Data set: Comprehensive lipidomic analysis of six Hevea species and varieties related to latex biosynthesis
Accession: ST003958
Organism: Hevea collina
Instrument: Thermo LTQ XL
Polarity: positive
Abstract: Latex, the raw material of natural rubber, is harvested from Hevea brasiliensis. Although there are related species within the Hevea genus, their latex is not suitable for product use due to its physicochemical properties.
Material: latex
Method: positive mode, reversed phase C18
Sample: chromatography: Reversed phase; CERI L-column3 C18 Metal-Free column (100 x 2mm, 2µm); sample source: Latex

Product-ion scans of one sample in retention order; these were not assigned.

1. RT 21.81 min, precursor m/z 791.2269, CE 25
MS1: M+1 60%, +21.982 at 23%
picco 109.0423: 8, picco 109.8464: 8, picco 121.0277: 67, picco 157.0784: 8, picco 167.7908: 9, picco 202.8369: 8, picco 213.0547: 41, picco 464.7162: 9, picco 492.1273: 9, picco 671.8655: 8, picco 742.3156: 9, picco 789.2051: 16, picco 791.2231: 100

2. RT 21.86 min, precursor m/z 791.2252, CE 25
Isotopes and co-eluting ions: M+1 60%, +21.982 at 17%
picco 121.0279: 93, picco 164.1066: 11, picco 201.9096: 13, picco 204.7574: 10, picco 213.0533: 50, picco 217.7564: 10, picco 235.1015: 11, picco 281.1122: 10, picco 482.8912: 11, picco 584.9244: 12, picco 759.7704: 11, picco 789.2004: 31, picco 791.2230: 100

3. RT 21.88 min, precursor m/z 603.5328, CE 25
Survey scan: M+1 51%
picco 140.1788: 12, picco 209.8079: 13, picco 258.7956: 15, picco 350.8133: 12, picco 356.0587: 13, picco 384.9401: 17, picco 389.3031: 11, picco 404.4394: 13, picco 603.5334: 100

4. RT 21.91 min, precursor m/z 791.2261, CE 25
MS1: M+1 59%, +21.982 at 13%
picco 121.0279: 57, picco 213.0538: 44, picco 380.1153: 11, picco 409.1006: 16, picco 494.2656: 11, picco 497.4482: 11, picco 586.4053: 10, picco 750.2374: 11, picco 789.2214: 26, picco 791.2214: 100

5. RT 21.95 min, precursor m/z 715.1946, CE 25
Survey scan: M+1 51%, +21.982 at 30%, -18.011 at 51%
picco 117.9816: 12, picco 121.0281: 86, picco 129.8436: 10, picco 182.9718: 12, picco 207.7705: 10, picco 236.8274: 10, picco 271.3061: 11, picco 385.8727: 9, picco 427.9455: 11, picco 440.2515: 11, picco 697.1839: 100

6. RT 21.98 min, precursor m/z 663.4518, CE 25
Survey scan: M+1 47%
picco 118.9950: 27, picco 121.8997: 30, picco 209.7620: 30, picco 216.0972: 25, picco 230.9503: 27, picco 238.8269: 30, picco 240.9381: 26, picco 495.2655: 100, picco 517.9902: 26, picco 531.7467: 27, picco 548.6757: 28, picco 551.3263: 85, picco 607.3867: 57, picco 663.4601: 99

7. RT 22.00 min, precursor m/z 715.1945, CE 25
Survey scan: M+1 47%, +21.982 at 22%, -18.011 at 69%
picco 121.0278: 92, picco 179.8952: 11, picco 210.2357: 12, picco 216.1794: 12, picco 226.9363: 13, picco 345.2368: 13, picco 391.0028: 12, picco 393.9505: 13, picco 396.8956: 14, picco 502.5438: 14, picco 527.9919: 13, picco 697.1835: 100

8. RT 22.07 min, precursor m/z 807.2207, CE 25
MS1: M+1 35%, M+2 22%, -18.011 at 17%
picco 111.8805: 11, picco 115.0510: 13, picco 213.0540: 100, picco 400.9696: 11, picco 445.1931: 12, picco 786.7578: 11, picco 789.2095: 68

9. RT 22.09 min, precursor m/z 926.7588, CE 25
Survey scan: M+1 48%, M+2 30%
picco 103.0756: 39, picco 118.8876: 36, picco 320.0091: 48, picco 333.0761: 100, picco 493.1887: 46, picco 495.9604: 37, picco 683.1221: 40, picco 698.4130: 40, picco 743.4160: 41, picco 763.1599: 43, picco 909.2321: 54

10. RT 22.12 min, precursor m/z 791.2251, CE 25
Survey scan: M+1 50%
picco 109.9520: 12, picco 121.0277: 89, picco 141.9675: 9, picco 149.8961: 9, picco 197.1161: 12, picco 213.0530: 50, picco 697.1655: 26, picco 719.7764: 13, picco 789.2114: 34, picco 791.2234: 100

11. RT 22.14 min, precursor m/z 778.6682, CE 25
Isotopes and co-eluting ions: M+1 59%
picco 163.9574: 90, picco 207.8255: 85, picco 211.0644: 80, picco 238.0816: 81, picco 277.1356: 95, picco 315.0753: 88, picco 421.9518: 100, picco 736.8163: 89, picco 748.9359: 90

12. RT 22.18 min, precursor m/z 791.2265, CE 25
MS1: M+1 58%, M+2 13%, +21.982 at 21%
picco 114.0143: 11, picco 121.0276: 97, picco 122.8782: 9, picco 133.0558: 10, picco 213.0540: 66, picco 304.7013: 14, picco 359.3942: 9, picco 433.7330: 9, picco 671.2087: 15, picco 697.1728: 14, picco 789.2106: 36, picco 791.2281: 100

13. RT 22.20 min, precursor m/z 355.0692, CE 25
picco 133.1042: 12, picco 183.1903: 6, picco 248.8258: 6, picco 297.0339: 6, picco 303.0252: 7, picco 345.0655: 23, picco 355.0694: 100

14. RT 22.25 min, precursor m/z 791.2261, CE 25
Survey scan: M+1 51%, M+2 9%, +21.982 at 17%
picco 107.9335: 9, picco 121.0276: 100, picco 133.9332: 10, picco 213.0541: 42, picco 254.0172: 10, picco 305.9493: 10, picco 482.4823: 10, picco 509.7538: 10, picco 513.7213: 9, picco 648.3196: 10, picco 679.9305: 9, picco 752.9526: 12, picco 789.2068: 32, picco 791.2230: 90

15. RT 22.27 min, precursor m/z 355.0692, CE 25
picco 276.8132: 13, picco 285.0095: 45, picco 317.2068: 14, picco 345.0642: 19, picco 355.0686: 100

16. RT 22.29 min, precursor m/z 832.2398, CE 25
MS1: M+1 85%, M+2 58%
picco 106.9908: 63, picco 208.1740: 57, picco 292.0663: 62, picco 335.0441: 71, picco 355.0665: 100, picco 357.2412: 58, picco 423.0110: 61, picco 510.6169: 62, picco 529.4847: 65, picco 533.0980: 59, picco 601.0711: 58, picco 606.2263: 63, picco 672.9238: 61, picco 783.1121: 54

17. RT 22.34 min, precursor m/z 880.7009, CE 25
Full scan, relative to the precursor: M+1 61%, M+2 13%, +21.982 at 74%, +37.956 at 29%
picco 115.8570: 78, picco 118.9873: 77, picco 158.8433: 77, picco 191.7840: 81, picco 234.8318: 83, picco 260.1531: 82, picco 272.7631: 85, picco 338.9185: 83, picco 409.0871: 88, picco 421.3368: 86, picco 477.3360: 100, picco 523.6073: 96, picco 601.5883: 88, picco 859.2179: 99

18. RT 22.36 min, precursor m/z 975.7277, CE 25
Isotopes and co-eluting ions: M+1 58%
picco 109.9875: 20, picco 122.0494: 21, picco 186.9079: 22, picco 205.7982: 18, picco 213.0532: 25, picco 291.2298: 24, picco 319.2317: 20, picco 354.9095: 22, picco 420.7744: 20, picco 541.6670: 20, picco 542.0302: 19, picco 559.7377: 23, picco 717.6071: 22, picco 975.7249: 100

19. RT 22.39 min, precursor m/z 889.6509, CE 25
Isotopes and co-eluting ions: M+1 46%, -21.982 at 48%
picco 123.1362: 3, picco 127.0725: 3, picco 128.1709: 2, picco 161.8814: 3, picco 193.0621: 3, picco 293.9375: 3, picco 294.8166: 3, picco 455.2414: 3, picco 787.7328: 3, picco 889.6505: 100

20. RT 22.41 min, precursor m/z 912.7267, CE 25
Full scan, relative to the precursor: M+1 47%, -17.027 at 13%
picco 144.0428: 68, picco 144.1005: 64, picco 144.8221: 68, picco 289.1675: 73, picco 334.2127: 70, picco 386.8073: 79, picco 397.3798: 91, picco 453.2830: 100, picco 658.9262: 64

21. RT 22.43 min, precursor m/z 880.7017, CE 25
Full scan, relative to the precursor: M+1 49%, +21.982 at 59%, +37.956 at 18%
picco 224.7722: 66, picco 264.2507: 67, picco 331.7246: 65, picco 395.0165: 71, picco 505.2598: 100, picco 559.9449: 81, picco 660.5543: 82, picco 677.0283: 63, picco 802.6036: 69, picco 804.7394: 79

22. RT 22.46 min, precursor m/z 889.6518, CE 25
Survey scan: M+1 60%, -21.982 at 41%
picco 133.9406: 3, picco 226.7702: 3, picco 259.2214: 2, picco 291.0859: 3, picco 297.9625: 3, picco 566.6555: 3, picco 583.4492: 2, picco 889.6490: 100

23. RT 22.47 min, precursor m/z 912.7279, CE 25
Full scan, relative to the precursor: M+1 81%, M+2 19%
picco 190.2313: 81, picco 213.1471: 92, picco 259.0912: 84, picco 370.9842: 85, picco 397.9898: 93, picco 523.0809: 83, picco 657.7780: 100

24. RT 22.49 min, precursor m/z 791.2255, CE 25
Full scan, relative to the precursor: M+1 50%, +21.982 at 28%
picco 121.0278: 82, picco 213.0541: 51, picco 272.0524: 9, picco 273.9285: 9, picco 278.7148: 9, picco 382.9573: 12, picco 668.4977: 9, picco 697.1807: 11, picco 697.7559: 9, picco 701.1132: 9, picco 716.3177: 12, picco 789.2172: 28, picco 789.6171: 79, picco 791.2259: 100

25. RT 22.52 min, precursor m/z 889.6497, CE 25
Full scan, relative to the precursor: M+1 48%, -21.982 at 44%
picco 355.0688: 4, picco 373.2295: 4, picco 797.0603: 4, picco 889.6490: 100

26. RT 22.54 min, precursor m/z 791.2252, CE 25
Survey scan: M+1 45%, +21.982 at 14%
picco 101.9897: 7, picco 121.0277: 80, picco 161.9310: 9, picco 177.0367: 9, picco 213.0534: 52, picco 221.7515: 9, picco 284.7160: 8, picco 326.1262: 8, picco 409.1144: 10, picco 598.4295: 8, picco 697.1883: 18, picco 789.2059: 27, picco 789.6149: 55, picco 791.2239: 100

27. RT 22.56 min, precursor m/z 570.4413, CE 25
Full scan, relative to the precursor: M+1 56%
picco 103.9790: 7, picco 111.9984: 8, picco 171.8638: 7, picco 246.0645: 8, picco 340.3940: 7, picco 364.2766: 21, picco 370.4110: 8, picco 570.4424: 100

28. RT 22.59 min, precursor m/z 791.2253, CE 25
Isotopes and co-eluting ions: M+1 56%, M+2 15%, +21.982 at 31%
picco 115.1199: 10, picco 121.0276: 81, picco 149.9232: 10, picco 213.0533: 55, picco 402.1857: 10, picco 428.2222: 10, picco 474.7392: 10, picco 517.6624: 10, picco 656.4299: 11, picco 697.1958: 15, picco 699.3217: 10, picco 789.2130: 27, picco 789.6088: 31, picco 791.2237: 100

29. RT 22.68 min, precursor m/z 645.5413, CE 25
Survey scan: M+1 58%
picco 147.0665: 11, picco 166.8948: 9, picco 186.8859: 11, picco 209.0644: 11, picco 274.8417: 8, picco 287.9904: 11, picco 302.6779: 10, picco 329.3305: 13, picco 445.3486: 8, picco 453.3519: 9, picco 645.5422: 100

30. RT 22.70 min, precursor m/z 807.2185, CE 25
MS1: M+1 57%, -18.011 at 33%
picco 160.1120: 12, picco 184.9450: 14, picco 213.0543: 95, picco 227.2857: 13, picco 252.2651: 14, picco 293.0190: 13, picco 298.2565: 13, picco 329.2000: 12, picco 343.3828: 13, picco 354.7447: 13, picco 434.1469: 17, picco 579.2211: 14, picco 672.8875: 17, picco 789.2087: 100

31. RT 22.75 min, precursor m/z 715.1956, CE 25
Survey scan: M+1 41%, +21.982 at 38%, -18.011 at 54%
picco 121.0281: 96, picco 130.8265: 12, picco 131.8679: 10, picco 246.0461: 16, picco 289.1095: 12, picco 333.2397: 15, picco 481.0428: 13, picco 483.0514: 15, picco 531.0748: 12, picco 585.5895: 12, picco 642.0808: 13, picco 664.6350: 12, picco 697.1838: 100

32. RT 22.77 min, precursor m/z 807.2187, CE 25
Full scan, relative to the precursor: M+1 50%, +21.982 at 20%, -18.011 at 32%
picco 213.0541: 100, picco 218.8086: 13, picco 263.9483: 14, picco 347.0089: 11, picco 411.9861: 17, picco 443.8341: 15, picco 562.8667: 14, picco 578.8357: 13, picco 589.3371: 15, picco 600.8001: 12, picco 789.2092: 80, picco 802.4088: 11

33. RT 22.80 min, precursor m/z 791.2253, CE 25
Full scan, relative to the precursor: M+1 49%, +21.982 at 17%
picco 115.1349: 10, picco 121.0278: 100, picco 153.1682: 9, picco 213.0533: 47, picco 251.0623: 9, picco 294.8097: 10, picco 409.1014: 10, picco 533.9100: 10, picco 665.3859: 10, picco 697.1832: 14, picco 727.8316: 11, picco 755.4684: 9, picco 789.2075: 28, picco 791.2245: 95

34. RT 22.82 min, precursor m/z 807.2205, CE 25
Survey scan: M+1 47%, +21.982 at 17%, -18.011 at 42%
picco 118.8555: 14, picco 213.0537: 83, picco 277.7655: 14, picco 333.0327: 14, picco 475.9605: 11, picco 559.9686: 10, picco 789.2043: 100

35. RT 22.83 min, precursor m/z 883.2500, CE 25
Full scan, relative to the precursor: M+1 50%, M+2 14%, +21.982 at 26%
picco 121.0275: 64, picco 131.0448: 22, picco 213.0536: 71, picco 231.8114: 20, picco 257.2126: 18, picco 319.2103: 20, picco 392.0461: 20, picco 397.3789: 26, picco 561.8555: 21, picco 697.1901: 28, picco 883.2501: 100

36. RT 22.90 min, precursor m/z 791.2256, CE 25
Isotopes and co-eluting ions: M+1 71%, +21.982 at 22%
picco 121.0276: 90, picco 197.8678: 8, picco 213.0549: 42, picco 274.8393: 10, picco 320.2001: 9, picco 369.1237: 9, picco 374.0717: 10, picco 506.9961: 9, picco 575.1517: 8, picco 697.1823: 13, picco 709.3593: 9, picco 789.2087: 17, picco 789.6207: 12, picco 791.2232: 100

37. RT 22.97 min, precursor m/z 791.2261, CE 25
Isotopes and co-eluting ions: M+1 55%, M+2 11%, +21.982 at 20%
picco 121.0280: 95, picco 141.0718: 11, picco 154.8601: 9, picco 213.0544: 52, picco 221.2370: 11, picco 302.9686: 10, picco 305.7637: 10, picco 318.0291: 9, picco 322.3597: 12, picco 349.8139: 11, picco 539.8384: 10, picco 697.1839: 16, picco 789.2085: 38, picco 791.2247: 100

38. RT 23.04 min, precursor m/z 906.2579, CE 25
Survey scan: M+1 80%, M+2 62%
picco 144.8152: 8, picco 217.9563: 8, picco 239.0941: 18, picco 299.0593: 14, picco 355.0677: 28, picco 359.0278: 10, picco 415.1252: 14, picco 419.0855: 11, picco 429.0880: 35, picco 489.1446: 10, picco 527.0321: 9, picco 558.9062: 8, picco 666.9975: 9, picco 904.6950: 100

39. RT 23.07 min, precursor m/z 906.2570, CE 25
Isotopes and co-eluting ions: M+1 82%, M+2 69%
picco 117.0561: 8, picco 122.8581: 7, picco 157.8613: 8, picco 239.0942: 8, picco 299.0620: 12, picco 355.0677: 15, picco 359.0337: 11, picco 429.0881: 27, picco 514.4429: 7, picco 556.8301: 8, picco 604.6176: 8, picco 675.5284: 6, picco 833.6783: 8, picco 904.6945: 100

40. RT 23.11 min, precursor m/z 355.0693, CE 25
picco 110.9013: 15, picco 212.1434: 15, picco 285.0093: 31, picco 347.1062: 18, picco 355.0693: 100

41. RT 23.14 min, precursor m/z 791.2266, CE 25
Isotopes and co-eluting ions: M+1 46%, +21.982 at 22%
picco 121.0278: 100, picco 121.9423: 8, picco 150.0274: 10, picco 163.1006: 9, picco 196.0724: 9, picco 213.0535: 59, picco 260.1083: 8, picco 303.7349: 9, picco 520.2220: 10, picco 607.3344: 10, picco 697.1824: 17, picco 789.2117: 28, picco 789.6074: 14, picco 791.2226: 97

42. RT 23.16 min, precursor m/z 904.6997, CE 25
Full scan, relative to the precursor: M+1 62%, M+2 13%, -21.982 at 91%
picco 105.9594: 8, picco 111.0510: 8, picco 166.0055: 9, picco 169.9046: 10, picco 258.9583: 8, picco 376.3195: 8, picco 388.6721: 10, picco 688.5989: 10, picco 700.5901: 9, picco 729.2864: 8, picco 821.2898: 8, picco 904.6959: 100

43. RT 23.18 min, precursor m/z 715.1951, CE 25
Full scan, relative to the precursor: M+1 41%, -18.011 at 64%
picco 121.0280: 86, picco 122.9278: 11, picco 133.8543: 10, picco 220.8990: 10, picco 227.0340: 9, picco 316.6683: 10, picco 347.8116: 11, picco 455.4821: 10, picco 515.0041: 12, picco 599.0090: 10, picco 697.1830: 100

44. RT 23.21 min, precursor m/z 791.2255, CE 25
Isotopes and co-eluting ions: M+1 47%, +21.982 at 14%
picco 121.0277: 100, picco 154.1793: 8, picco 184.9255: 8, picco 213.0535: 47, picco 234.1307: 8, picco 320.7939: 9, picco 380.7053: 8, picco 424.7029: 10, picco 542.2137: 10, picco 638.6252: 9, picco 686.5080: 8, picco 697.1931: 11, picco 789.2080: 44, picco 791.2249: 96

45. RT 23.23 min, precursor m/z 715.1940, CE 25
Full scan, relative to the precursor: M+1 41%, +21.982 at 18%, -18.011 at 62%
picco 121.0279: 100, picco 137.8737: 11, picco 142.0151: 10, picco 167.8207: 11, picco 331.9303: 10, picco 434.2523: 10, picco 491.1893: 10, picco 538.1396: 10, picco 554.5444: 10, picco 575.2226: 10, picco 645.7247: 11, picco 697.1859: 100, picco 713.2191: 16

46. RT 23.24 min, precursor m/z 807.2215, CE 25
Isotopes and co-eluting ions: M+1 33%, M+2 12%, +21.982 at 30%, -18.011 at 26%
picco 168.0938: 10, picco 168.1027: 10, picco 199.0693: 12, picco 213.0538: 100, picco 329.1070: 13, picco 339.3476: 15, picco 465.9369: 11, picco 506.2683: 13, picco 561.6725: 12, picco 745.2066: 15, picco 789.2093: 85

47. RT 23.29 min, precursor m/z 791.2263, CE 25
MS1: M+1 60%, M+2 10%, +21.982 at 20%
picco 121.0277: 89, picco 149.8625: 7, picco 213.0539: 48, picco 219.2139: 8, picco 252.2835: 9, picco 560.9707: 9, picco 581.4758: 8, picco 697.1786: 15, picco 712.7010: 9, picco 718.0569: 8, picco 773.2360: 8, picco 789.2093: 36, picco 791.2244: 100

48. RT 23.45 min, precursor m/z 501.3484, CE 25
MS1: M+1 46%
picco 170.0256: 34, picco 281.0130: 29, picco 347.1761: 100, picco 403.2297: 44, picco 434.2353: 41, picco 468.1871: 34

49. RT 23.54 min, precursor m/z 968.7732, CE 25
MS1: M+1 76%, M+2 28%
picco 115.9140: 42, picco 197.0806: 75, picco 254.1224: 53, picco 290.9831: 50, picco 328.3163: 50, picco 350.6570: 66, picco 648.4698: 100, picco 684.9980: 56, picco 720.3587: 49, picco 730.5722: 44, picco 944.2227: 56

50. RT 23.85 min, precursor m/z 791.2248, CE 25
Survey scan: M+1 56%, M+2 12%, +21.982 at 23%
picco 107.1059: 9, picco 110.1379: 8, picco 121.0278: 75, picco 213.0538: 52, picco 265.9568: 9, picco 282.9836: 7, picco 354.6735: 8, picco 368.8538: 8, picco 419.4971: 8, picco 427.7404: 12, picco 648.2648: 9, picco 697.1741: 11, picco 789.2089: 34, picco 791.2250: 100

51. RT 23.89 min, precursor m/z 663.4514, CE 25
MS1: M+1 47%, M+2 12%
picco 240.7316: 18, picco 372.3935: 21, picco 379.3513: 21, picco 464.7216: 16, picco 495.2644: 100, picco 551.3297: 83, picco 607.3906: 86, picco 647.4747: 30, picco 653.9058: 21, picco 661.4709: 23, picco 663.4502: 76

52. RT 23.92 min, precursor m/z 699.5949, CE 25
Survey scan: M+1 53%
picco 104.9999: 26, picco 121.0280: 100, picco 122.0326: 11, picco 122.0380: 10, picco 147.0479: 15, picco 165.0570: 21, picco 170.0371: 13, picco 187.9211: 12, picco 220.0253: 13, picco 344.9728: 10, picco 429.3022: 35, picco 697.1824: 35, picco 699.5931: 71

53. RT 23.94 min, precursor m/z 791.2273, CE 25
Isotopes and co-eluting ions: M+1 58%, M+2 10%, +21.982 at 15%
picco 121.0278: 84, picco 157.1418: 10, picco 213.0532: 55, picco 258.2808: 10, picco 359.3127: 10, picco 390.2062: 13, picco 430.3824: 10, picco 510.6798: 11, picco 578.4355: 9, picco 607.9558: 12, picco 697.1790: 18, picco 774.1196: 11, picco 789.2119: 31, picco 791.2233: 100

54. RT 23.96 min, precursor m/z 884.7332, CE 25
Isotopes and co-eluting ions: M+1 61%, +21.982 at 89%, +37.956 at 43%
picco 121.0279: 100, picco 192.8231: 20, picco 213.0545: 98, picco 330.8850: 18, picco 415.7860: 18, picco 641.0455: 20, picco 821.0703: 18

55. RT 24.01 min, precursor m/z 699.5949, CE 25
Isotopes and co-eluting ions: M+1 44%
picco 104.9999: 32, picco 121.0280: 49, picco 147.0466: 22, picco 147.8703: 5, picco 165.0571: 17, picco 171.8954: 6, picco 182.1943: 6, picco 353.2281: 7, picco 357.2813: 15, picco 389.8050: 6, picco 429.3027: 30, picco 483.8660: 6, picco 697.1866: 23, picco 699.5951: 100

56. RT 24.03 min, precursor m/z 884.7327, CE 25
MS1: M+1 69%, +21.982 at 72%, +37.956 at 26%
picco 102.0147: 18, picco 121.0278: 92, picco 140.9862: 18, picco 150.1625: 21, picco 189.7731: 17, picco 206.2003: 20, picco 213.0538: 100, picco 250.2174: 21, picco 259.1173: 18, picco 413.1134: 22, picco 590.5815: 23, picco 697.1800: 37, picco 847.3813: 21

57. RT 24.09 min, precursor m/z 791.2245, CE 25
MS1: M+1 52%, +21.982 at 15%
picco 117.1159: 7, picco 121.0276: 75, picco 133.9169: 7, picco 138.0694: 7, picco 213.0532: 50, picco 240.8609: 9, picco 323.7063: 9, picco 461.3792: 7, picco 536.6183: 8, picco 595.6334: 8, picco 681.1290: 8, picco 697.1780: 19, picco 789.2070: 26, picco 791.2234: 100

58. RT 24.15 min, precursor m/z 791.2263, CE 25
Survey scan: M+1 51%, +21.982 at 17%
picco 121.0278: 94, picco 213.0541: 47, picco 271.7711: 8, picco 304.2411: 8, picco 315.3461: 8, picco 358.0380: 7, picco 396.7321: 7, picco 408.3875: 7, picco 459.3463: 8, picco 583.0237: 10, picco 601.4998: 8, picco 671.1884: 8, picco 789.2021: 27, picco 791.2245: 100

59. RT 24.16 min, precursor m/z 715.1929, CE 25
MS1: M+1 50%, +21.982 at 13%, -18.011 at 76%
picco 113.9135: 8, picco 121.0281: 82, picco 268.1005: 9, picco 295.2085: 9, picco 300.6782: 8, picco 337.8162: 10, picco 430.1508: 10, picco 534.3232: 11, picco 584.5015: 10, picco 636.6605: 9, picco 663.9129: 8, picco 697.1824: 100

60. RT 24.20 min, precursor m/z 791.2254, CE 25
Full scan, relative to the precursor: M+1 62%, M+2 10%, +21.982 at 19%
picco 121.0276: 100, picco 126.0490: 8, picco 177.9236: 8, picco 191.8526: 10, picco 213.0540: 63, picco 226.8931: 8, picco 286.8503: 9, picco 286.9515: 8, picco 296.1674: 8, picco 318.3974: 7, picco 642.8871: 9, picco 675.1423: 9, picco 789.2064: 37, picco 791.2238: 100

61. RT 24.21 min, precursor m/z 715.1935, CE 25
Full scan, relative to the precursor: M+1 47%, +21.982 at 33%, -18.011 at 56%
picco 101.9478: 9, picco 107.0526: 11, picco 121.0280: 73, picco 122.9882: 12, picco 125.0859: 9, picco 153.8274: 9, picco 274.1647: 10, picco 274.7823: 12, picco 303.1597: 12, picco 530.6913: 11, picco 697.1840: 100

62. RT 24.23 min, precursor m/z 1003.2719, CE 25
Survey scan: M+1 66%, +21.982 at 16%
picco 121.0280: 31, picco 153.8905: 12, picco 154.1060: 14, picco 184.0049: 12, picco 320.2938: 12, picco 331.1761: 11, picco 399.2583: 14, picco 409.1052: 35, picco 494.3992: 13, picco 508.9117: 13, picco 707.3677: 16, picco 878.5603: 16, picco 985.2646: 100, picco 997.8038: 14

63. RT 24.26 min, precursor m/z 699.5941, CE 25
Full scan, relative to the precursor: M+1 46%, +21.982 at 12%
picco 105.0001: 14, picco 118.1238: 10, picco 121.0280: 100, picco 147.0474: 20, picco 215.1641: 10, picco 274.9654: 12, picco 337.4196: 10, picco 380.6847: 10, picco 429.3045: 19, picco 529.9525: 11, picco 579.3878: 10, picco 627.8643: 10, picco 697.1829: 37, picco 699.5938: 29

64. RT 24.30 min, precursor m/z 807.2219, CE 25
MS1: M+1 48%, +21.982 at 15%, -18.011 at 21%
picco 101.0036: 11, picco 106.9304: 12, picco 213.0538: 90, picco 292.8403: 12, picco 308.9005: 12, picco 369.9273: 14, picco 370.2149: 12, picco 439.4905: 14, picco 519.6649: 12, picco 637.7272: 10, picco 771.3016: 13, picco 789.2113: 100

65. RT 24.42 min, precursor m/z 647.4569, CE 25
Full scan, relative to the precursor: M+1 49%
picco 102.9038: 3, picco 122.8866: 4, picco 146.8446: 4, picco 169.2210: 4, picco 180.0055: 4, picco 197.9743: 4, picco 231.9292: 3, picco 279.0893: 4, picco 292.8844: 3, picco 308.8851: 4, picco 464.7045: 4, picco 579.2190: 4, picco 606.4536: 4, picco 647.4559: 100

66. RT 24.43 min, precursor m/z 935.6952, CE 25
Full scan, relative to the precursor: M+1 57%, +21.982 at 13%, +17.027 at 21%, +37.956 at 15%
picco 235.1683: 3, picco 263.1998: 35, picco 291.2310: 100, picco 319.2258: 6, picco 329.2451: 3, picco 347.2574: 15, picco 627.4593: 35, picco 655.4908: 18, picco 935.6923: 32

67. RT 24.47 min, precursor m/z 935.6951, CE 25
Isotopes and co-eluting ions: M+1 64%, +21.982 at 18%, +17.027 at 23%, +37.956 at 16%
picco 165.1261: 2, picco 235.1689: 2, picco 263.1994: 35, picco 291.2308: 100, picco 319.2253: 6, picco 329.2461: 3, picco 347.2563: 17, picco 627.4584: 35, picco 655.4901: 17, picco 935.6921: 30

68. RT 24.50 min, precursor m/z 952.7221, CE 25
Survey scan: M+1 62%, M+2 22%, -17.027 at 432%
picco 103.0172: 19, picco 112.0922: 19, picco 142.1593: 22, picco 197.0267: 19, picco 263.1998: 29, picco 291.2304: 100, picco 386.3176: 24, picco 509.0561: 23, picco 627.4590: 39, picco 865.6901: 29, picco 870.8370: 24, picco 935.6971: 56

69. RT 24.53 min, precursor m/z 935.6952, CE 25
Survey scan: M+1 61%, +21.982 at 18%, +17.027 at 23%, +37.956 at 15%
picco 165.1265: 3, picco 235.1679: 2, picco 263.1995: 35, picco 291.2309: 100, picco 319.2252: 6, picco 329.2458: 3, picco 347.2565: 15, picco 627.4585: 37, picco 655.4895: 19, picco 935.6928: 29

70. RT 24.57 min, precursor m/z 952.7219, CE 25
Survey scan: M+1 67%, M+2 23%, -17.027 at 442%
picco 219.8603: 19, picco 263.1966: 38, picco 291.2291: 100, picco 305.2456: 25, picco 356.8155: 19, picco 377.9146: 23, picco 406.8466: 19, picco 585.1175: 21, picco 606.3965: 19, picco 627.4665: 28, picco 865.6817: 35, picco 935.6974: 62, picco 938.6034: 25

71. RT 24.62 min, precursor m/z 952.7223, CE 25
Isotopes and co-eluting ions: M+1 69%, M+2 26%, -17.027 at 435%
picco 160.1327: 20, picco 166.9995: 20, picco 236.9125: 23, picco 260.7249: 26, picco 291.2312: 100, picco 305.2476: 41, picco 333.4086: 21, picco 344.9162: 22, picco 506.5313: 24, picco 607.2982: 25, picco 627.4612: 34, picco 868.3988: 22, picco 935.6982: 45, picco 949.7284: 29

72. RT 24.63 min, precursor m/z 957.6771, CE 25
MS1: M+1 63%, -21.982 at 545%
picco 101.0077: 1, picco 143.1466: 1, picco 222.2147: 1, picco 253.8320: 1, picco 259.1486: 1, picco 294.8011: 1, picco 303.0581: 1, picco 327.8517: 1, picco 338.3234: 1, picco 649.4444: 9, picco 650.4432: 2, picco 677.4728: 6, picco 844.4249: 1, picco 957.6754: 100

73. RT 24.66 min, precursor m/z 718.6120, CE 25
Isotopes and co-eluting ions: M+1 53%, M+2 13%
picco 142.1032: 17, picco 149.0422: 19, picco 200.1615: 17, picco 230.2279: 18, picco 560.3273: 24, picco 698.1923: 20, picco 699.1912: 34, picco 718.6082: 100

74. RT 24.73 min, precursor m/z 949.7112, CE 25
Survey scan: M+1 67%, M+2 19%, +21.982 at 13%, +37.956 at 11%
picco 165.1266: 2, picco 263.1996: 16, picco 277.2155: 54, picco 291.2310: 100, picco 305.2464: 36, picco 333.2418: 6, picco 347.2568: 12, picco 361.2724: 3, picco 627.4614: 7, picco 641.4749: 31, picco 655.4916: 11, picco 659.4882: 3, picco 669.5070: 6, picco 949.7092: 95

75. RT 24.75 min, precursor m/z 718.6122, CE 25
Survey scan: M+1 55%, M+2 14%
picco 203.0858: 44, picco 316.0429: 41, picco 609.0881: 45, picco 660.1346: 52, picco 699.1942: 61, picco 704.2455: 54, picco 718.6158: 100

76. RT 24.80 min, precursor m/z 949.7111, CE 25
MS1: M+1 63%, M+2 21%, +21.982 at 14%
picco 165.1266: 3, picco 235.1686: 2, picco 263.1996: 8, picco 277.2154: 62, picco 291.2309: 100, picco 305.2462: 22, picco 333.2411: 7, picco 347.2566: 12, picco 627.4567: 3, picco 641.4737: 33, picco 655.4902: 13, picco 659.4846: 3, picco 669.5054: 4, picco 949.7091: 93

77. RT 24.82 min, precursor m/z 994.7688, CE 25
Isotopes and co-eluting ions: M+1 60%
picco 161.1179: 100, picco 185.1473: 88, picco 263.3038: 86, picco 301.1848: 87, picco 586.9858: 94, picco 651.1628: 100, picco 829.2136: 85, picco 871.3736: 91

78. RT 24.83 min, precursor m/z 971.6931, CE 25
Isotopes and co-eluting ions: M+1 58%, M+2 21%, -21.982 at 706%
picco 107.9656: 4, picco 122.0107: 1, picco 128.8351: 1, picco 145.0131: 1, picco 225.7519: 1, picco 291.2309: 1, picco 291.3528: 1, picco 396.8517: 1, picco 663.4539: 8, picco 664.4770: 1, picco 677.4722: 4, picco 937.6505: 1, picco 942.0159: 1, picco 971.6915: 100

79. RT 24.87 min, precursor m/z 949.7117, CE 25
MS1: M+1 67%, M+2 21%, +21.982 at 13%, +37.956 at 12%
picco 165.1269: 3, picco 235.1680: 3, picco 263.1994: 7, picco 277.2154: 61, picco 291.2310: 100, picco 305.2461: 16, picco 333.2412: 7, picco 347.2571: 13, picco 627.4605: 3, picco 641.4742: 35, picco 655.4900: 14, picco 659.4835: 2, picco 669.5049: 3, picco 949.7095: 93

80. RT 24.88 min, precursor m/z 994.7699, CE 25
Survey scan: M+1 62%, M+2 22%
picco 151.9835: 88, picco 156.0982: 94, picco 235.9988: 84, picco 492.3782: 90, picco 493.4753: 88, picco 703.3513: 91, picco 797.7208: 95, picco 800.3250: 100

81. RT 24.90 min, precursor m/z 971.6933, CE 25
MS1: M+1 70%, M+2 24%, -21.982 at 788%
picco 107.9654: 4, picco 121.0958: 2, picco 201.1749: 2, picco 291.2304: 2, picco 291.3439: 2, picco 380.7114: 2, picco 400.0530: 2, picco 610.6026: 2, picco 650.0415: 2, picco 663.4565: 6, picco 677.4750: 3, picco 833.1152: 2, picco 971.6907: 100

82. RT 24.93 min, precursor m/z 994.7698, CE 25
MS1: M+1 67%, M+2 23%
picco 141.0266: 69, picco 174.8582: 60, picco 200.8634: 76, picco 291.2353: 100, picco 335.6771: 74, picco 492.0461: 78, picco 539.3877: 81, picco 627.9376: 75, picco 758.1257: 83, picco 802.2055: 75, picco 910.0858: 89, picco 936.6782: 74

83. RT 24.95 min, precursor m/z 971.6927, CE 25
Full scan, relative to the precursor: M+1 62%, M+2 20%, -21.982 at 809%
picco 107.9656: 6, picco 114.1467: 2, picco 135.0262: 3, picco 221.1606: 2, picco 291.2315: 4, picco 361.2262: 3, picco 391.7513: 2, picco 553.2426: 2, picco 624.4031: 3, picco 663.4587: 11, picco 677.4740: 4, picco 711.6890: 2, picco 799.1960: 3, picco 971.6918: 100

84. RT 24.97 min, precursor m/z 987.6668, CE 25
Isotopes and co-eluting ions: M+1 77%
picco 120.9625: 4, picco 154.8118: 4, picco 176.8705: 5, picco 198.9102: 4, picco 539.7673: 4, picco 664.4586: 5, picco 677.4810: 5, picco 713.8527: 4, picco 728.7789: 4, picco 846.7598: 4, picco 985.7056: 100, picco 987.6584: 38

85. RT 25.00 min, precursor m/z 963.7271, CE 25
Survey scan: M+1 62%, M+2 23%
picco 107.0804: 5, picco 277.2153: 48, picco 289.2151: 6, picco 291.2309: 43, picco 305.2464: 61, picco 333.2408: 5, picco 347.2558: 4, picco 361.2740: 5, picco 641.4742: 11, picco 653.4656: 2, picco 655.4896: 12, picco 669.5065: 9, picco 961.7095: 9, picco 963.7252: 100

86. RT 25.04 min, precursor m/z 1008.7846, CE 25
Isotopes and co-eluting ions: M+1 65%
picco 104.0885: 50, picco 142.9986: 50, picco 281.1501: 37, picco 289.2165: 89, picco 291.2307: 97, picco 338.0214: 46, picco 360.9247: 41, picco 672.3456: 41, picco 678.5146: 45, picco 961.7048: 98, picco 962.7106: 100

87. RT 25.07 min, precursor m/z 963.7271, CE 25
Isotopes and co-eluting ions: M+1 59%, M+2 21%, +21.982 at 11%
picco 107.0804: 5, picco 277.2152: 55, picco 289.2154: 8, picco 291.2309: 50, picco 305.2463: 71, picco 333.2416: 5, picco 347.2578: 5, picco 361.2718: 6, picco 641.4734: 12, picco 653.4739: 3, picco 655.4896: 15, picco 669.5062: 11, picco 961.7071: 12, picco 963.7249: 100

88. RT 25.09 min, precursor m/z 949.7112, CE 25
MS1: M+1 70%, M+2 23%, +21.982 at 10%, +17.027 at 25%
picco 230.9171: 3, picco 263.2035: 5, picco 277.2154: 61, picco 291.2307: 100, picco 305.2479: 11, picco 333.2422: 6, picco 335.3952: 3, picco 340.8492: 3, picco 347.2573: 11, picco 361.2026: 3, picco 467.3651: 3, picco 641.4737: 33, picco 655.4892: 14, picco 949.7103: 59

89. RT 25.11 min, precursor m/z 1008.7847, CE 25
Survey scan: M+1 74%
picco 187.8593: 29, picco 253.7873: 32, picco 279.7657: 31, picco 289.2183: 43, picco 291.2303: 91, picco 310.7662: 27, picco 370.0797: 34, picco 401.4446: 31, picco 549.2337: 28, picco 818.2023: 30, picco 910.9246: 33, picco 961.7034: 100, picco 962.7122: 74

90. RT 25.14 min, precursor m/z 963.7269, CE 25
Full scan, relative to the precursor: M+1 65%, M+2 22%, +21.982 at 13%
picco 107.0803: 4, picco 235.1683: 2, picco 277.2155: 41, picco 289.2146: 6, picco 291.2311: 60, picco 305.2466: 56, picco 333.2418: 3, picco 347.2557: 7, picco 361.2722: 6, picco 641.4752: 9, picco 655.4907: 18, picco 669.5068: 10, picco 961.7066: 9, picco 963.7255: 100

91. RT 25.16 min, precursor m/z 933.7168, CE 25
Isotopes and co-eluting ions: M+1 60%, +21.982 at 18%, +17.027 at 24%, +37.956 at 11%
picco 165.1257: 2, picco 235.1684: 3, picco 289.2166: 3, picco 291.2311: 100, picco 329.2455: 3, picco 347.2574: 19, picco 625.4805: 40, picco 655.4906: 16, picco 933.7150: 30
